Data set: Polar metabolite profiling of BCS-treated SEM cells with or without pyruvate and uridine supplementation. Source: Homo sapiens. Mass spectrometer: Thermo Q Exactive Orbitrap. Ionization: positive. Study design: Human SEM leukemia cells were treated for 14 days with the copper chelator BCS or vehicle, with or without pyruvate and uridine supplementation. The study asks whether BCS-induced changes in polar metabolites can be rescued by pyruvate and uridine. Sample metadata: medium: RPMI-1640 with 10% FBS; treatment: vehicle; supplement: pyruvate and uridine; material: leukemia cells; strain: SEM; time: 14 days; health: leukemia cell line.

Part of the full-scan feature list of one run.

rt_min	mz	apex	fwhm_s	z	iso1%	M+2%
17.41	198.000	5.6e4	135	-	-	-
17.41	221.016	4.2e4	139	-	-	-
17.46	287.220	4.2e4	367	-	-	-
17.54	197.016	8.0e4	101	-	-	-
17.56	440.941	1.5e5	22	-	-	-
17.56	297.959	7.1e4	98	-	-	-
17.62	161.050	7.6e4	97	-	-	-
17.62	438.839	4.1e4	56	-	-	-
17.64	462.923	9.1e4	23	-	-	-
17.67	186.944	1.0e5	49	-	-	-
17.67	296.924	9.4e4	47	-	-	-
17.67	422.863	4.2e4	34	-	-	-
17.69	218.948	5.7e4	12	-	-	-
17.69	362.896	4.8e4	8	-	-	-
17.82	331.000	1.1e5	476	-	-	-
17.82	206.943	4.7e4	9	-	-	-
17.85	250.999	5.9e4	457	-	-	-
17.90	292.907	1.1e5	6	-	-	-
17.90	147.168	1.1e5	52	-	-	-
17.90	226.936	9.7e4	9	-	-	-
17.90	73.065	7.0e4	121	-	-	-
17.92	358.879	7.6e4	9	-	-	-
17.95	438.830	2.1e5	22	-	-	-
17.95	215.125	1.1e5	13	-	-	-
17.95	203.222	1.0e5	61	-	-	-
17.95	418.869	1.0e5	9	-	-	-
17.97	128.961	6.0e5	26	-	-	-
17.97	292.875	5.0e5	23	-	-	-
17.97	128.943	3.0e5	18	-	-	-
17.97	854.285	2.1e5	22	-	-	-
17.97	173.078	2.0e5	32	-	-	-
17.97	84.969	1.1e5	13	-	-	-
17.99	888.734	4.4e5	25	1	72	-
17.99	793.758	3.9e5	20	-	-	-
17.99	815.741	3.0e5	22	-	-	-
17.99	234.901	2.8e5	23	-	-	-
17.99	866.715	2.8e5	12	-	-	-
17.99	497.854	2.7e5	18	-	-	-
17.99	274.889	2.6e5	23	-	-	-
17.99	699.762	2.3e5	23	-	-	-
17.99	70.753	2.2e5	9	-	-	-
17.99	504.803	2.1e5	12	-	-	-
17.99	169.979	1.8e5	28	-	-	-
17.99	239.088	1.7e5	26	-	-	-
17.99	425.285	1.6e5	31	-	-	-
17.99	80.084	1.4e5	22	-	-	-
17.99	210.942	1.1e5	28	-	-	-
17.99	275.031	1.0e5	29	-	-	-
17.99	253.931	9.8e4	16	-	-	-
17.99	378.877	9.1e4	15	-	-	-
18.02	694.840	6.3e5	25	-	-	-
18.02	169.949	4.5e5	29	-	-	-
18.02	740.779	4.4e5	25	-	-	-
18.02	128.945	4.2e5	12	-	-	-
18.02	979.758	3.6e5	20	-	-	-
18.02	689.766	3.5e5	19	-	-	-
18.02	84.963	3.0e5	15	-	-	-
18.02	466.853	2.7e5	12	-	-	-
18.02	753.736	2.3e5	18	-	-	-
18.02	728.315	2.3e5	22	-	-	-
18.02	708.305	2.2e5	23	-	-	-
18.02	317.914	2.0e5	26	-	-	-
18.02	584.309	1.9e5	13	-	-	-
18.02	77.642	1.8e5	9	-	-	-
18.02	298.920	1.5e5	22	-	-	-
18.02	867.249	1.5e5	22	2	135	-
18.02	408.867	1.5e5	26	-	-	-
18.02	89.416	1.4e5	22	-	-	-
18.02	856.257	1.4e5	12	-	-	-
18.02	86.974	1.2e5	22	-	-	-
18.02	82.026	1.2e5	13	-	-	-
18.02	104.992	1.0e5	12	-	-	-
18.04	948.756	6.5e5	20	-	-	-
18.04	157.083	5.9e5	26	-	-	-
18.04	937.771	5.4e5	20	-	-	-
18.04	128.915	5.3e5	25	-	-	-
18.04	674.830	5.3e5	7	-	-	-
18.04	677.805	4.3e5	22	-	-	-
18.04	572.802	3.9e5	22	-	-	-
18.04	128.962	3.7e5	7	-	-	-
18.04	404.884	3.2e5	26	-	-	-
18.04	413.264	3.0e5	15	-	-	-
18.04	842.791	2.9e5	23	-	-	-
18.04	356.911	2.8e5	18	-	-	-
18.04	971.241	2.7e5	10	-	-	-
18.04	921.705	2.4e5	18	-	-	-
18.04	845.266	2.3e5	19	-	-	-
18.04	677.304	2.3e5	22	-	-	-
18.04	844.714	2.1e5	22	-	-	-
18.04	898.250	2.1e5	21	-	-	-
18.04	72.757	2.0e5	22	-	-	-
18.04	940.246	2.0e5	25	-	-	-
18.04	553.312	1.8e5	26	-	-	-
18.04	142.966	1.7e5	20	-	-	-
18.04	80.085	1.5e5	15	-	-	-
18.04	209.941	1.5e5	25	-	-	-
18.04	686.323	1.4e5	12	-	-	-
18.04	416.895	1.4e5	13	-	-	-
18.04	400.835	1.3e5	18	-	-	-
18.04	91.420	1.2e5	10	-	-	-
18.04	301.139	1.1e5	26	-	-	-
18.07	824.760	6.2e5	15	-	-	-
18.07	853.783	6.1e5	20	-	-	-
18.07	751.764	5.9e5	18	-	-	-
18.07	466.839	5.5e5	22	-	-	-
18.07	908.739	4.9e5	12	-	-	-
18.07	981.731	4.3e5	18	-	-	-
18.07	784.729	3.1e5	18	-	-	-
18.07	332.867	3.0e5	22	-	-	-
18.07	635.315	2.8e5	18	-	-	-
18.07	528.853	2.7e5	12	-	-	-
18.07	234.076	2.7e5	31	-	-	-
18.07	332.914	2.6e5	19	-	-	-
18.07	781.294	2.6e5	18	-	-	-
18.07	887.259	2.4e5	20	-	-	-
18.07	297.920	2.4e5	31	-	-	-
18.07	899.723	2.4e5	13	-	-	-
18.07	929.254	2.1e5	16	2	181	-
18.07	75.200	2.1e5	12	-	-	-
18.07	834.280	2.0e5	25	2	114	-
18.07	812.296	2.0e5	23	-	-	-
18.07	890.703	2.0e5	19	-	-	-
18.07	447.345	1.9e5	29	-	-	-
18.07	960.249	1.9e5	18	-	-	-
18.07	441.295	1.8e5	26	-	-	-
18.07	907.270	1.8e5	26	-	-	-
18.07	679.264	1.8e5	7	-	-	-
18.07	761.285	1.6e5	15	-	-	-
18.07	331.207	1.6e5	32	-	-	-
18.07	965.666	1.6e5	10	-	-	-
18.07	70.315	1.5e5	18	-	-	-
18.07	72.757	1.3e5	22	-	-	-
18.07	82.089	1.1e5	25	-	-	-
18.07	77.641	1.0e5	25	-	-	-
18.07	84.531	9.8e4	18	-	-	-
18.07	91.859	9.2e4	18	-	-	-
18.09	866.751	6.0e5	23	1	34	-
18.09	554.810	4.8e5	22	-	-	-
18.09	877.738	4.0e5	19	-	-	-
18.09	625.797	3.8e5	20	-	-	-
18.09	750.293	3.5e5	10	-	-	-
18.09	435.852	3.3e5	20	-	-	-
18.09	941.709	3.2e5	21	-	-	-
18.09	213.145	2.8e5	26	-	-	-
18.09	73.196	2.8e5	19	-	-	-
18.09	398.838	2.8e5	22	-	-	-
18.09	943.679	2.8e5	16	-	-	-
18.09	70.753	2.5e5	12	-	-	-
18.09	615.305	2.4e5	19	-	-	-
18.09	803.278	2.4e5	18	-	-	-
18.09	466.884	2.2e5	26	-	-	-
18.09	823.288	2.1e5	23	2	114	-
18.09	438.877	2.0e5	22	-	-	-
18.09	644.334	1.9e5	15	-	-	-
18.09	719.297	1.9e5	18	-	-	-
18.09	266.943	1.8e5	16	-	-	-
18.09	462.876	1.7e5	23	-	-	-
18.09	102.974	1.6e5	25	-	-	-
18.09	484.893	1.4e5	19	-	-	-
18.12	709.777	6.2e5	18	-	-	-
18.12	976.658	4.7e5	22	-	-	-
18.12	526.830	4.5e5	22	-	-	-
18.12	846.736	4.4e5	7	-	-	-
18.12	972.713	4.0e5	15	-	-	-
18.12	919.732	4.0e5	22	-	-	-
18.12	773.747	3.3e5	13	-	-	-
18.12	422.883	3.1e5	19	-	-	-
18.12	700.760	3.1e5	19	-	-	-
18.12	835.751	3.1e5	21	-	-	-
18.12	712.251	2.9e5	21	-	-	-
18.12	994.695	2.8e5	19	-	-	-
18.12	795.730	2.5e5	20	-	-	-
18.12	708.806	2.4e5	19	-	-	-
18.12	624.325	2.4e5	12	-	-	-
18.12	739.307	2.3e5	18	2	121	-
18.12	814.269	2.2e5	16	-	-	-
18.12	647.778	2.2e5	18	-	-	-
18.12	865.276	2.1e5	18	2	113	-
18.12	302.904	2.1e5	25	-	-	-
18.12	699.285	1.8e5	18	-	-	-
18.12	678.806	1.8e5	22	-	-	-
18.12	593.327	1.7e5	23	-	-	-
18.12	111.055	1.6e5	116	-	-	-
18.12	888.698	1.5e5	19	-	-	-
18.12	657.298	1.5e5	18	-	-	-
18.12	582.337	1.5e5	22	-	-	-
18.12	659.271	1.4e5	7	-	-	-
18.14	128.992	5.6e5	29	-	-	-
18.14	939.744	5.6e5	19	-	-	-
18.14	403.883	5.6e5	25	-	-	-
18.14	583.808	5.6e5	23	-	-	-
18.14	762.756	5.5e5	18	-	-	-
18.14	970.738	5.2e5	15	-	-	-
18.14	895.776	5.2e5	18	-	-	-
18.14	539.846	4.8e5	21	-	-	-
18.14	316.919	4.5e5	22	-	-	-
18.14	465.884	3.8e5	25	-	-	-
18.14	765.732	3.2e5	22	1	63	-
18.14	837.714	3.0e5	19	-	-	-
18.14	876.268	3.0e5	16	2	67	-
